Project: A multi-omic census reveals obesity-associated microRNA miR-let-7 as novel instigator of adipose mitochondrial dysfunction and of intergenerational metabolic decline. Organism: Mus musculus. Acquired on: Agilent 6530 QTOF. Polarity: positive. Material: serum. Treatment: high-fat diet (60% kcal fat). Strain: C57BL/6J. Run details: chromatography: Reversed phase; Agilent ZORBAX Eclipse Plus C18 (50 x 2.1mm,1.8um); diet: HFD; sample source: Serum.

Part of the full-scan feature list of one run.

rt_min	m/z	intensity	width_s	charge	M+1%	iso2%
6.78	358.258	9.4e2	3	-	-	-
6.78	332.281	8.3e2	2	-	-	-
6.78	422.333	7.6e2	3	-	-	-
6.78	486.427	7.3e2	2	-	-	-
6.78	558.296	2.0e3	3	1	26	-
6.78	610.308	1.7e3	3	1	33	-
6.78	678.300	7.7e2	3	-	-	-
6.78	600.276	6.9e2	2	-	-	-
6.79	363.214	2.8e3	3	-	-	-
6.79	106.084	7.7e2	3	-	-	-
6.79	60.045	2.9e3	48	-	-	-
6.79	351.213	9.7e2	2	-	-	-
6.79	355.264	8.0e2	2	-	-	-
6.79	100.186	7.5e2	4	-	-	-
6.80	382.440	2.2e3	2	1	29	-
6.80	411.252	6.8e2	2	-	-	-
6.81	386.394	1.1e3	3	-	-	-
6.81	274.273	7.6e2	5	-	-	-
6.82	209.154	2.4e3	2	-	-	-
6.82	501.165	1.1e3	5	-	-	-
6.82	422.326	7.1e2	1	-	-	-
6.83	257.303	7.7e2	3	-	-	-
6.84	147.075	9.5e2	5	-	-	-
6.84	458.283	8.7e2	3	-	-	-
6.84	293.176	1.8e3	10	-	-	-
6.84	395.260	9.4e2	3	-	-	-
6.84	417.301	9.2e2	9	-	-	-
6.84	411.255	6.9e2	2	-	-	-
6.84	509.276	6.6e2	6	-	-	-
6.85	147.983	9.4e2	15	-	-	-
6.85	486.194	8.0e2	3	-	-	-
6.85	447.340	9.1e2	5	-	-	-
6.86	899.440	9.8e2	11	-	-	-
6.87	422.330	8.9e2	2	-	-	-
6.87	173.079	8.8e2	17	-	-	-
6.87	255.235	6.6e2	3	-	-	-
6.87	997.690	6.8e2	11	-	-	-
6.88	342.373	9.5e2	22	-	-	-
6.88	100.184	8.6e2	2	-	-	-
6.88	178.123	8.0e2	12	-	-	-
6.88	239.158	6.7e2	3	-	-	-
6.89	319.224	1.5e3	19	-	-	-
6.89	455.309	1.0e3	4	-	-	-
6.89	337.230	7.6e2	4	-	-	-
6.89	136.052	7.5e2	8	-	-	-
6.89	100.156	1.6e3	14	-	-	-
6.89	804.482	1.2e3	5	1	52	30
6.90	147.984	8.0e2	5	-	-	-
6.90	391.282	7.0e2	10	-	-	-
6.90	411.251	6.8e2	7	-	-	-
6.90	121.140	2.3e3	19	-	-	-
6.90	354.285	2.2e3	3	-	-	-
6.90	367.239	7.3e2	4	-	-	-
6.90	997.685	7.2e2	7	-	-	-
6.90	809.432	7.2e2	4	-	-	-
6.90	922.538	7.0e2	5	1	84	-
6.91	352.340	1.4e3	26	-	-	-
6.91	342.370	1.1e3	10	-	-	-
6.91	195.124	9.8e2	7	-	-	-
6.91	501.163	1.2e3	11	1	29	-
6.91	197.153	6.6e2	3	-	-	-
6.92	327.077	2.7e3	2	-	-	-
6.92	371.258	8.4e2	3	-	-	-
6.92	257.302	7.8e2	5	-	-	-
6.92	327.198	6.6e2	5	-	-	-
6.93	340.362	1.3e3	7	-	-	-
6.93	458.275	1.1e3	12	-	-	-
6.93	158.152	8.9e2	10	-	-	-
6.93	158.962	8.7e2	5	-	-	-
6.93	100.186	8.6e2	3	-	-	-
6.93	353.340	7.2e2	4	-	-	-
6.94	393.243	1.8e3	12	-	-	-
6.94	124.086	1.1e3	19	-	-	-
6.94	314.276	7.7e2	2	-	-	-
6.94	487.173	7.2e2	4	-	-	-
6.95	422.322	1.1e3	8	-	-	-
6.95	406.204	1.3e3	9	-	-	-
6.95	476.277	8.7e2	3	-	-	-
6.95	276.167	6.7e2	5	-	-	-
6.96	90.507	1.1e3	7	-	-	-
6.96	145.114	8.9e2	4	-	-	-
6.96	497.340	1.9e3	5	-	-	-
6.96	454.297	1.3e3	2	-	-	-
6.96	455.303	1.1e3	5	-	-	-
6.96	121.170	1.1e3	1	-	-	-
6.96	261.131	8.5e2	10	-	-	-
6.96	143.957	8.2e2	6	-	-	-
6.97	518.323	3.3e3	4	1	36	-
6.97	122.092	1.4e3	21	-	-	-
6.98	452.518	2.7e3	2	-	-	-
6.98	276.231	7.3e2	3	-	-	-
6.98	257.306	6.8e2	3	-	-	-
6.99	340.356	1.2e3	2	-	-	-
6.99	64.082	9.0e2	12	-	-	-
6.99	297.245	7.6e2	4	-	-	-
6.99	493.148	2.9e3	2	1	35	-
6.99	59.061	2.2e3	3	-	-	-
6.99	366.241	1.9e3	2	-	-	-
6.99	387.219	1.6e3	2	-	-	-
6.99	416.299	9.2e2	3	-	-	-
7.00	325.225	2.6e3	2	-	-	-
7.00	305.133	1.0e3	1	-	-	-
7.00	391.279	7.8e2	5	-	-	-
7.01	340.360	1.4e3	4	-	-	-
7.01	546.356	1.2e3	3	-	-	-
7.01	1020.773	7.3e2	11	1	73	-
7.02	221.154	1.5e3	2	-	-	-
7.02	414.431	1.2e3	2	-	-	-
7.02	178.125	6.7e2	3	-	-	-
7.03	420.477	1.6e3	2	-	-	-
7.03	238.179	1.1e3	6	-	-	-
7.03	901.425	7.2e2	9	-	-	-
7.04	329.200	6.8e2	2	-	-	-
7.04	980.595	7.3e2	5	-	-	-
7.05	862.531	1.2e3	4	1	60	34
7.05	447.344	1.2e3	4	-	-	-
7.05	147.984	1.1e3	10	-	-	-
7.05	426.313	8.8e2	3	-	-	-
7.05	297.243	8.0e2	8	-	-	-
7.06	405.294	6.9e2	12	-	-	-
7.06	396.327	6.7e2	4	-	-	-
7.06	178.121	9.3e2	4	-	-	-
7.07	406.202	1.2e3	7	-	-	-
7.08	392.165	1.2e3	2	-	-	-
7.08	135.003	9.2e2	4	-	-	-
7.08	401.281	8.2e2	4	-	-	-
7.09	352.318	2.7e3	3	-	-	-
7.09	229.271	7.6e2	19	-	-	-
7.09	294.187	7.0e2	3	-	-	-
7.09	357.261	3.0e3	4	1	26	-
7.09	269.205	8.1e2	3	-	-	-
7.10	308.280	2.4e3	4	-	-	-
7.10	291.252	1.8e3	4	-	-	-
7.10	335.275	1.8e3	2	-	-	-
7.10	340.364	1.2e3	3	-	-	-
7.11	158.155	7.1e2	9	-	-	-
7.11	150.027	6.6e2	4	-	-	-
7.11	392.171	1.5e3	5	1	37	-
7.12	335.219	2.9e3	5	-	-	-
7.12	997.690	8.3e2	26	-	-	-
7.13	443.304	1.4e3	33	-	-	-
7.13	158.965	8.0e2	3	-	-	-
7.13	209.152	6.9e2	2	-	-	-
7.14	654.296	9.5e2	8	-	-	-
7.14	294.178	7.0e2	5	-	-	-
7.14	417.297	1.5e3	23	-	-	-
7.14	121.171	1.1e3	2	-	-	-
7.14	337.225	8.5e2	5	-	-	-
7.14	238.180	8.2e2	5	-	-	-
7.14	832.428	7.0e2	5	-	-	-
7.15	586.311	2.3e3	6	1	39	-
7.15	340.358	1.7e3	4	-	-	-
7.15	534.301	1.2e3	6	1	51	-
7.15	365.137	2.0e3	4	1	31	-
7.15	257.302	9.0e2	11	-	-	-
7.15	276.166	8.5e2	4	-	-	-
7.15	118.086	7.9e2	10	-	-	-
7.16	274.273	6.8e2	14	-	-	-
7.16	178.120	8.8e2	3	-	-	-
7.16	195.122	8.2e2	13	-	-	-
7.16	263.077	8.0e2	8	-	-	-
7.16	304.299	7.5e2	6	-	-	-
7.17	330.262	2.4e3	7	-	-	-
7.17	458.281	1.2e3	17	-	-	-
7.17	440.352	8.2e2	2	-	-	-
7.17	136.051	7.7e2	3	-	-	-
7.17	313.239	2.0e3	2	-	-	-
7.17	330.266	1.9e3	8	-	-	-
7.17	100.156	1.5e3	13	-	-	-
7.17	351.194	1.0e3	3	-	-	-
7.17	182.190	9.8e2	25	-	-	-
7.17	195.127	9.2e2	5	-	-	-
7.17	445.304	6.7e2	2	-	-	-
7.18	105.110	2.0e3	8	-	-	-
7.18	1038.628	9.1e2	5	-	-	-
7.18	100.184	8.5e2	6	-	-	-
7.19	406.203	1.6e3	11	-	-	-
7.19	178.123	7.0e2	7	-	-	-
7.19	480.238	1.2e3	14	-	-	-
7.19	920.566	1.1e3	5	-	-	-
7.19	901.427	1.1e3	4	-	-	-
7.19	522.353	9.4e2	5	-	-	-
7.19	261.133	9.3e2	15	-	-	-
7.20	145.077	1.6e3	4	-	-	-
7.20	426.310	6.8e2	3	-	-	-
7.20	925.521	6.7e2	3	-	-	-
7.20	616.458	6.6e2	5	-	-	-
7.20	421.231	1.5e3	2	-	-	-
7.20	455.303	9.3e2	13	-	-	-
7.20	273.165	7.2e2	6	-	-	-
7.21	158.963	1.0e3	13	-	-	-
7.21	576.410	8.4e2	2	-	-	-
7.21	352.331	1.1e3	2	-	-	-
7.22	294.179	7.9e2	4	-	-	-
7.22	944.995	6.8e2	20	-	-	-
7.22	319.224	1.0e3	8	-	-	-
7.22	150.025	6.8e2	4	-	-	-
7.23	258.243	1.0e3	3	-	-	-
7.23	484.386	1.2e3	3	-	-	-
7.24	440.358	2.2e3	3	-	-	-
7.24	444.330	9.5e2	2	-	-	-
7.24	458.274	9.2e2	3	-	-	-
7.24	405.284	7.5e2	2	-	-	-
7.25	352.317	1.7e3	3	-	-	-
7.25	129.018	1.4e3	2	-	-	-
7.25	396.330	2.3e3	2	-	-	-
7.25	406.278	2.2e3	3	-	-	-
7.25	217.103	1.1e3	3	-	-	-
7.26	396.334	2.1e3	3	-	-	-
7.26	308.280	1.5e3	2	-	-	-
7.26	291.256	9.9e2	4	-	-	-
7.26	401.286	2.1e3	3	-	-	-
7.27	313.235	2.2e3	3	-	-	-
7.27	357.262	2.1e3	4	-	-	-
7.28	143.959	1.6e3	3	-	-	-
7.28	217.105	1.4e3	37	-	-	-
7.28	100.184	1.1e3	9	-	-	-
7.28	184.986	2.9e3	5	-	-	-
7.28	114.067	1.9e3	7	-	-	-
7.28	124.087	9.8e2	24	-	-	-
7.28	368.423	7.3e2	9	-	-	-
7.28	274.276	6.7e2	3	-	-	-
7.29	186.980	1.3e3	4	-	-	-
7.29	59.061	1.3e3	4	-	-	-
7.29	99.969	1.1e3	3	-	-	-
7.29	323.162	8.8e2	3	-	-	-
7.29	304.302	6.6e2	7	-	-	-
7.30	227.126	2.4e3	63	-	-	-
7.30	150.028	9.5e2	3	-	-	-
7.30	298.343	6.8e2	5	-	-	-
7.30	205.086	4.1e3	2	-	-	-
7.30	158.966	9.9e2	5	-	-	-
7.31	327.382	2.8e3	9	-	-	-
7.31	722.512	7.4e2	2	-	-	-
7.31	122.093	1.7e3	21	-	-	-
7.31	410.349	1.5e3	4	-	-	-
7.31	415.302	1.2e3	4	-	-	-
7.31	261.135	9.1e2	6	-	-	-
7.31	145.111	9.1e2	7	-	-	-
7.32	391.283	8.9e2	16	-	-	-
7.32	360.339	7.9e2	3	-	-	-
7.32	422.324	1.4e3	16	-	-	-
7.33	121.137	2.1e3	3	-	-	-
7.33	371.281	1.3e3	4	-	-	-
7.33	917.402	1.1e3	4	-	-	-
7.33	366.319	1.4e3	3	-	-	-
7.33	128.152	8.3e2	5	-	-	-
7.34	327.246	8.3e2	2	-	-	-
7.34	263.076	7.8e2	11	-	-	-
7.35	322.296	7.0e2	3	-	-	-
7.35	362.928	6.8e2	9	-	-	-
7.35	341.280	7.9e2	3	-	-	-
7.35	426.312	6.9e2	5	-	-	-
7.35	430.913	6.8e2	4	-	-	-
7.36	352.339	9.9e2	14	-	-	-
7.36	455.308	1.0e3	13	-	-	-
7.36	861.605	9.6e2	10	-	-	-
7.37	422.328	1.5e3	4	-	-	-
7.37	136.055	7.4e2	2	-	-	-
7.37	900.443	7.2e2	2	-	-	-
7.37	901.421	2.5e3	6	1	63	-
7.37	896.463	1.3e3	6	-	-	-
7.37	480.232	1.1e3	6	-	-	-
7.38	917.395	1.3e3	6	1	55	27
7.38	485.196	1.2e3	3	-	-	-
7.38	978.613	8.4e2	6	1	75	36
7.38	368.428	7.1e2	4	-	-	-
7.38	195.125	7.0e2	12	-	-	-
7.38	896.475	1.3e3	4	1	46	-
7.39	100.156	1.5e3	33	-	-	-
7.39	150.028	7.3e2	4	-	-	-
7.39	319.223	1.5e3	5	-	-	-
7.39	509.280	6.7e2	8	-	-	-
7.40	319.229	1.0e3	5	-	-	-
7.40	407.210	8.6e2	5	-	-	-
7.41	147.984	9.7e2	7	-	-	-
7.41	458.279	1.2e3	9	-	-	-
7.41	294.180	8.8e2	7	-	-	-
7.41	158.154	7.4e2	6	-	-	-
7.41	273.169	7.0e2	8	-	-	-
7.42	369.127	2.3e3	3	-	-	-
7.42	417.299	1.4e3	15	-	-	-
7.42	379.262	9.6e2	11	-	-	-
7.42	389.238	8.3e2	3	-	-	-
7.42	304.300	6.9e2	7	-	-	-
7.42	150.025	7.6e2	3	-	-	-
7.42	357.276	7.0e2	5	-	-	-
7.43	522.355	3.2e3	10	1	37	-
7.43	270.243	1.2e3	3	-	-	-
7.43	182.191	9.4e2	2	-	-	-
7.43	371.279	8.1e2	2	-	-	-
7.43	327.382	3.1e3	23	1	17	-
7.43	406.204	1.7e3	40	1	38	-
7.43	898.610	1.1e3	3	-	-	-
7.43	229.272	6.9e2	5	-	-	-
7.43	103.133	6.7e2	2	-	-	-
7.44	544.340	1.9e3	8	-	-	-
7.44	276.169	1.3e3	38	-	-	-
7.44	458.288	1.0e3	2	-	-	-
7.45	64.082	7.9e2	3	-	-	-
7.46	121.171	1.1e3	7	-	-	-
7.46	158.965	1.0e3	7	-	-	-
7.46	145.111	7.5e2	4	-	-	-
7.46	448.345	7.4e2	2	-	-	-
7.47	114.067	1.2e3	5	-	-	-
7.47	815.513	3.0e3	3	1	44	16
7.47	861.610	8.8e2	12	-	-	-
7.48	831.482	1.4e3	3	1	45	-
7.48	916.418	7.1e2	4	1	64	-
7.49	771.487	3.9e3	3	1	46	-
7.49	787.459	1.7e3	4	1	48	-
7.49	483.248	8.1e2	3	-	-	-
7.49	145.116	7.6e2	3	-	-	-
7.49	478.293	7.1e2	3	-	-	-
7.50	743.433	1.8e3	4	-	-	-
7.50	546.397	7.0e2	2	-	-	-
7.50	331.208	6.7e2	5	-	-	-
7.50	523.360	1.2e3	2	-	-	-
7.50	480.237	1.2e3	16	-	-	-
7.50	114.071	1.1e3	5	-	-	-
7.50	415.302	7.8e2	2	-	-	-
7.51	727.461	3.6e3	4	1	46	13
7.52	341.283	1.5e3	11	-	-	-
7.52	257.304	1.1e3	19	-	-	-
7.52	294.181	9.4e2	6	-	-	-
7.52	683.435	2.7e3	4	1	42	-
7.52	143.959	8.1e2	16	-	-	-
7.53	167.033	8.4e2	17	-	-	-
7.53	90.507	6.6e2	8	-	-	-
7.53	699.412	1.1e3	3	-	-	-
7.53	472.322	9.9e2	2	-	-	-
7.54	639.407	2.1e3	2	1	45	-
7.54	329.165	1.7e3	2	-	-	-
7.54	485.190	1.2e3	8	-	-	-
7.54	145.113	8.1e2	3	-	-	-
7.55	441.191	2.4e3	2	-	-	-
7.55	430.916	8.0e2	3	-	-	-
7.55	227.124	1.7e3	3	-	-	-
7.55	428.301	1.3e3	3	-	-	-
7.55	361.218	8.3e2	2	-	-	-
7.55	331.210	7.0e2	4	-	-	-
7.56	915.414	1.6e3	4	1	49	-
7.56	595.378	1.6e3	5	1	47	-
7.56	895.490	1.2e3	5	-	-	-
7.57	595.385	1.6e3	3	1	48	-
7.57	923.002	1.3e3	3	-	-	-
7.57	103.131	1.2e3	20	-	-	-
7.57	294.178	8.0e2	9	-	-	-
7.57	1036.651	7.3e2	7	1	74	-
7.57	551.355	2.0e3	3	1	35	-
7.57	430.919	7.9e2	5	-	-	-
7.57	116.106	7.8e2	11	-	-	-
7.58	546.400	4.1e3	3	1	41	-
7.58	457.274	3.9e3	44	-	-	-
7.58	422.328	1.5e3	11	-	-	-
7.58	341.359	7.4e2	5	-	-	-
7.58	567.323	7.2e2	2	-	-	-
7.58	485.195	1.5e3	13	-	-	-
7.59	502.374	3.4e3	3	-	-	-
7.59	463.303	3.1e3	3	-	-	-
7.59	507.330	2.1e3	3	-	-	-
7.59	150.026	7.8e2	8	-	-	-
7.59	523.335	7.7e2	3	-	-	-
7.59	414.323	2.9e3	3	1	39	-
7.59	375.251	2.8e3	2	-	-	-
7.59	370.296	2.4e3	3	-	-	-
7.59	417.304	1.1e3	5	-	-	-
7.59	229.272	7.6e2	2	-	-	-
7.59	435.252	7.2e2	2	-	-	-
7.60	323.125	1.3e3	3	-	-	-
7.60	459.341	1.3e3	2	-	-	-
7.60	147.983	1.0e3	10	-	-	-
7.60	455.309	9.1e2	6	-	-	-
7.60	371.289	8.8e2	2	-	-	-
7.60	341.279	8.7e2	2	-	-	-
7.60	861.619	7.8e2	3	-	-	-
7.62	121.172	1.1e3	5	-	-	-
7.62	383.205	8.5e2	6	-	-	-
7.62	429.319	7.5e2	2	-	-	-
7.62	276.166	1.1e3	7	-	-	-
7.62	915.423	9.3e2	3	-	-	-
7.62	811.562	7.7e2	7	-	-	-
7.63	147.983	8.9e2	20	-	-	-
7.63	261.130	7.2e2	3	-	-	-
7.63	997.688	6.9e2	14	-	-	-
7.64	342.372	1.6e3	39	-	-	-
7.64	186.984	8.9e2	2	-	-	-
7.64	379.262	8.0e2	8	-	-	-
7.64	360.340	8.5e2	6	-	-	-
7.64	407.211	6.9e2	4	-	-	-
7.65	844.519	1.0e3	5	-	-	-
7.66	458.276	1.4e3	8	-	-	-
7.66	800.497	9.2e2	4	1	77	-
7.66	385.291	8.8e2	10	-	-	-
7.66	229.271	7.8e2	3	-	-	-
7.66	448.348	7.2e2	17	-	-	-
7.66	195.126	6.6e2	8	-	-	-
7.66	362.928	6.6e2	8	-	-	-
7.67	800.488	1.2e3	4	1	58	-
7.67	294.181	9.0e2	2	-	-	-
